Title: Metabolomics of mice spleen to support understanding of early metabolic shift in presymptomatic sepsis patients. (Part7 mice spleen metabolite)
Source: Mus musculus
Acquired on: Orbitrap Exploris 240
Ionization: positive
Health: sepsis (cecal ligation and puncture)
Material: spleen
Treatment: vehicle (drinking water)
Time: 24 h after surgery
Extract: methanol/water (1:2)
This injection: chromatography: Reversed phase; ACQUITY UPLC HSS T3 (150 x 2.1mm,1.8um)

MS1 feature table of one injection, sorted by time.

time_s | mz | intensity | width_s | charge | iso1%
297 | 234.650 | 8.3e5 | 3 | - | -
297 | 283.158 | 6.2e5 | 3 | 1 | 25
297 | 613.771 | 4.4e5 | 3 | - | -
297 | 406.698 | 3.6e5 | 3 | - | -
297 | 303.166 | 3.0e5 | 3 | - | -
297 | 129.102 | 2.8e5 | 3 | - | -
297 | 471.220 | 2.0e6 | 3 | - | -
297 | 260.635 | 1.4e6 | 3 | - | -
297 | 520.263 | 6.8e5 | 3 | - | -
297 | 432.220 | 5.9e5 | 3 | - | -
297 | 518.282 | 3.7e5 | 3 | - | -
297 | 427.279 | 3.2e5 | 3 | - | -
297 | 398.203 | 3.0e5 | 3 | - | -
297 | 238.144 | 2.3e5 | 15 | - | -
298 | 422.240 | 1.4e6 | 3 | - | -
298 | 274.140 | 6.4e5 | 4 | - | -
298 | 112.051 | 3.1e5 | 3 | - | -
299 | 176.092 | 1.5e6 | 3 | - | -
299 | 482.236 | 1.2e6 | 3 | - | -
299 | 483.266 | 8.8e5 | 3 | 3 | 60
299 | 231.134 | 5.5e5 | 3 | - | -
299 | 144.066 | 4.6e5 | 3 | - | -
299 | 301.133 | 3.4e5 | 3 | - | -
299 | 607.653 | 3.4e5 | 3 | - | -
299 | 482.931 | 3.2e5 | 3 | - | -
299 | 399.709 | 2.4e5 | 3 | - | -
299 | 725.946 | 1.7e6 | 3 | 2 | 73
299 | 480.293 | 1.5e6 | 3 | - | -
299 | 852.960 | 8.6e5 | 2 | 2 | 73
299 | 368.229 | 4.7e5 | 4 | - | -
299 | 427.234 | 3.8e5 | 3 | - | -
299 | 667.358 | 2.6e5 | 2 | - | -
300 | 291.119 | 1.1e6 | 2 | - | -
300 | 244.129 | 1.1e6 | 3 | - | -
300 | 397.220 | 9.6e5 | 3 | - | -
300 | 273.108 | 8.2e5 | 2 | - | -
300 | 136.076 | 7.1e5 | 3 | - | -
300 | 225.121 | 6.9e5 | 2 | - | -
300 | 260.161 | 5.5e5 | 3 | - | -
300 | 248.653 | 4.7e5 | 3 | - | -
300 | 417.246 | 4.1e5 | 3 | - | -
300 | 315.167 | 4.0e5 | 4 | - | -
300 | 222.076 | 2.6e5 | 3 | - | -
300 | 628.661 | 2.5e5 | 4 | - | -
301 | 322.107 | 2.4e6 | 3 | 1 | 11
301 | 263.124 | 2.3e6 | 3 | - | -
301 | 126.066 | 6.4e5 | 3 | - | -
301 | 389.251 | 5.1e5 | 3 | - | -
301 | 635.380 | 4.6e5 | 3 | - | -
301 | 402.246 | 4.4e5 | 4 | - | -
301 | 320.182 | 4.1e5 | 3 | - | -
301 | 733.268 | 3.4e5 | 4 | - | -
301 | 635.781 | 3.3e5 | 3 | - | -
301 | 498.256 | 2.7e5 | 3 | - | -
301 | 733.102 | 2.7e5 | 3 | 3 | 142
301 | 268.127 | 2.6e6 | 3 | - | -
301 | 157.097 | 1.5e6 | 3 | - | -
301 | 222.112 | 9.0e5 | 13 | - | -
301 | 340.198 | 7.5e5 | 3 | - | -
301 | 70.065 | 4.9e5 | 3 | - | -
301 | 147.076 | 4.5e5 | 3 | - | -
301 | 793.973 | 4.1e5 | 3 | - | -
301 | 635.581 | 3.8e5 | 5 | - | -
301 | 284.101 | 3.4e5 | 3 | - | -
301 | 794.225 | 3.2e5 | 4 | - | -
301 | 635.180 | 3.1e5 | 3 | - | -
301 | 415.199 | 3.0e5 | 3 | - | -
302 | 436.272 | 1.4e6 | 3 | - | -
302 | 326.183 | 1.1e6 | 3 | - | -
302 | 359.265 | 7.8e5 | 3 | - | -
302 | 441.209 | 5.4e5 | 3 | - | -
302 | 317.218 | 2.8e5 | 3 | - | -
302 | 308.150 | 2.7e5 | 2 | - | -
302 | 387.271 | 2.1e6 | 3 | 1 | 17
302 | 514.226 | 9.6e5 | 2 | - | -
302 | 359.240 | 8.6e5 | 3 | - | -
302 | 659.378 | 6.4e5 | 3 | 2 | 82
302 | 471.220 | 5.0e5 | 3 | - | -
302 | 347.229 | 4.9e5 | 3 | - | -
302 | 437.250 | 4.5e5 | 3 | - | -
302 | 459.292 | 4.1e5 | 3 | - | -
303 | 262.165 | 2.5e6 | 3 | 1 | 14
303 | 529.225 | 1.4e6 | 3 | - | -
303 | 310.176 | 8.1e5 | 9 | 1 | 16
303 | 187.108 | 6.3e5 | 3 | - | -
303 | 370.209 | 5.5e5 | 3 | - | -
303 | 460.288 | 4.7e5 | 2 | - | -
303 | 369.013 | 4.6e5 | 3 | - | -
303 | 138.043 | 4.1e5 | 3 | - | -
303 | 596.765 | 3.6e5 | 3 | - | -
303 | 745.454 | 3.1e5 | 3 | 2 | 46
303 | 596.564 | 3.0e5 | 5 | - | -
303 | 745.704 | 3.0e5 | 3 | - | -
304 | 307.044 | 1.2e6 | 3 | 1 | 11
304 | 258.145 | 1.1e6 | 4 | 1 | 12
304 | 412.249 | 9.1e5 | 3 | 2 | 47
304 | 638.410 | 9.0e5 | 2 | - | -
304 | 540.848 | 7.9e5 | 3 | 2 | 65
304 | 388.256 | 2.8e5 | 3 | - | -
304 | 201.087 | 2.7e5 | 3 | - | -
304 | 258.174 | 2.3e5 | 3 | - | -
304 | 201.123 | 1.8e6 | 3 | - | -
304 | 217.118 | 1.3e6 | 3 | - | -
304 | 417.246 | 8.4e5 | 5 | 1 | 21
304 | 492.334 | 4.9e5 | 3 | 2 | 63
304 | 587.351 | 4.6e5 | 3 | 2 | 60
304 | 359.193 | 3.9e5 | 3 | - | -
305 | 427.266 | 2.4e6 | 3 | 2 | 45
305 | 274.176 | 1.6e6 | 3 | 1 | 13
305 | 345.225 | 1.5e6 | 3 | - | -
305 | 437.772 | 8.4e5 | 3 | 2 | 41
305 | 391.719 | 7.4e5 | 3 | - | -
305 | 307.122 | 5.1e5 | 3 | - | -
305 | 199.144 | 4.5e5 | 4 | - | -
305 | 501.266 | 2.9e5 | 3 | - | -
306 | 314.091 | 1.9e6 | 3 | 2 | 22
306 | 630.998 | 1.5e6 | 3 | 3 | 100
306 | 402.271 | 1.0e6 | 3 | 1 | 18
306 | 223.118 | 9.1e5 | 15 | 1 | 12
306 | 627.175 | 7.2e5 | 3 | 1 | 25
306 | 333.156 | 4.5e5 | 3 | - | -
306 | 245.100 | 4.1e5 | 15 | - | -
306 | 239.648 | 2.6e5 | 2 | - | -
307 | 488.235 | 1.7e6 | 3 | 1 | 24
307 | 359.265 | 1.2e6 | 3 | 1 | 20
307 | 269.113 | 1.1e6 | 3 | - | -
307 | 303.166 | 6.7e5 | 3 | - | -
307 | 446.236 | 4.4e5 | 3 | - | -
307 | 374.240 | 4.2e5 | 3 | - | -
307 | 529.273 | 3.7e5 | 3 | - | -
307 | 454.242 | 3.3e5 | 3 | - | -
307 | 306.081 | 2.4e6 | 3 | 1 | 10
307 | 326.182 | 9.8e5 | 3 | - | -
307 | 331.234 | 8.7e5 | 3 | 1 | 20
307 | 596.267 | 7.7e5 | 3 | - | -
307 | 322.055 | 5.2e5 | 3 | - | -
307 | 435.740 | 4.6e5 | 3 | - | -
307 | 276.138 | 4.6e5 | 3 | - | -
307 | 418.230 | 3.8e5 | 3 | - | -
307 | 494.297 | 3.3e5 | 3 | - | -
307 | 599.971 | 2.4e5 | 3 | 3 | 98
308 | 332.182 | 1.3e6 | 3 | - | -
308 | 361.245 | 1.3e6 | 3 | 1 | 18
308 | 484.954 | 1.3e6 | 3 | 3 | 83
308 | 225.121 | 1.2e6 | 3 | - | -
308 | 207.080 | 6.1e5 | 3 | - | -
308 | 546.806 | 6.1e5 | 3 | 2 | 57
308 | 726.927 | 4.4e5 | 3 | 2 | 78
308 | 508.287 | 4.0e5 | 3 | - | -
308 | 401.214 | 4.0e5 | 3 | - | -
308 | 617.974 | 3.6e5 | 3 | - | -
308 | 271.075 | 3.6e5 | 5 | - | -
308 | 556.236 | 2.7e5 | 2 | - | -
308 | 430.227 | 2.6e5 | 3 | - | -
308 | 387.271 | 1.9e6 | 3 | 1 | 17
308 | 488.972 | 8.1e5 | 3 | 3 | 80
308 | 229.118 | 4.5e5 | 3 | - | -
308 | 507.979 | 4.0e5 | 3 | 3 | 83
308 | 732.954 | 3.9e5 | 3 | 1 | 27
308 | 364.873 | 3.6e5 | 4 | 3 | 62
308 | 221.642 | 3.5e5 | 3 | - | -
308 | 442.277 | 3.3e5 | 3 | - | -
308 | 342.166 | 3.2e5 | 3 | - | -
308 | 528.799 | 3.1e5 | 3 | 2 | 80
308 | 321.700 | 3.1e5 | 3 | - | -
308 | 440.262 | 2.4e5 | 3 | - | -
309 | 241.118 | 1.2e6 | 3 | - | -
309 | 258.145 | 9.9e5 | 3 | - | -
309 | 296.124 | 9.3e5 | 3 | 1 | 13
309 | 89.060 | 8.5e5 | 4 | - | -
309 | 268.127 | 8.3e5 | 3 | - | -
309 | 240.134 | 8.2e5 | 3 | - | -
309 | 239.103 | 6.0e5 | 3 | - | -
309 | 147.076 | 5.9e5 | 3 | - | -
309 | 261.144 | 4.0e5 | 3 | - | -
309 | 352.868 | 2.8e5 | 3 | 3 | 57
309 | 173.078 | 2.5e5 | 3 | - | -
309 | 286.176 | 2.5e5 | 5 | - | -
309 | 527.785 | 2.4e5 | 2 | - | -
310 | 378.081 | 6.1e5 | 3 | - | -
310 | 245.113 | 4.9e5 | 3 | - | -
310 | 381.213 | 3.5e5 | 4 | - | -
310 | 368.229 | 3.0e5 | 3 | - | -
310 | 148.060 | 2.5e5 | 3 | - | -
310 | 259.129 | 9.5e5 | 3 | - | -
310 | 666.386 | 7.2e5 | 3 | 2 | 68
310 | 444.593 | 4.0e5 | 3 | 3 | 55
310 | 455.225 | 2.8e5 | 3 | - | -
310 | 403.230 | 2.4e5 | 5 | - | -
311 | 187.108 | 1.6e6 | 3 | - | -
311 | 467.225 | 1.4e6 | 4 | 1 | 22
311 | 90.055 | 1.3e6 | 3 | - | -
311 | 551.304 | 1.1e6 | 2 | - | -
311 | 544.255 | 8.3e5 | 3 | - | -
311 | 114.055 | 6.8e5 | 3 | - | -
311 | 567.101 | 5.5e5 | 3 | - | -
311 | 177.087 | 4.8e5 | 5 | - | -
311 | 203.103 | 4.6e5 | 3 | - | -
311 | 314.111 | 4.0e5 | 3 | - | -
311 | 138.043 | 3.8e5 | 3 | - | -
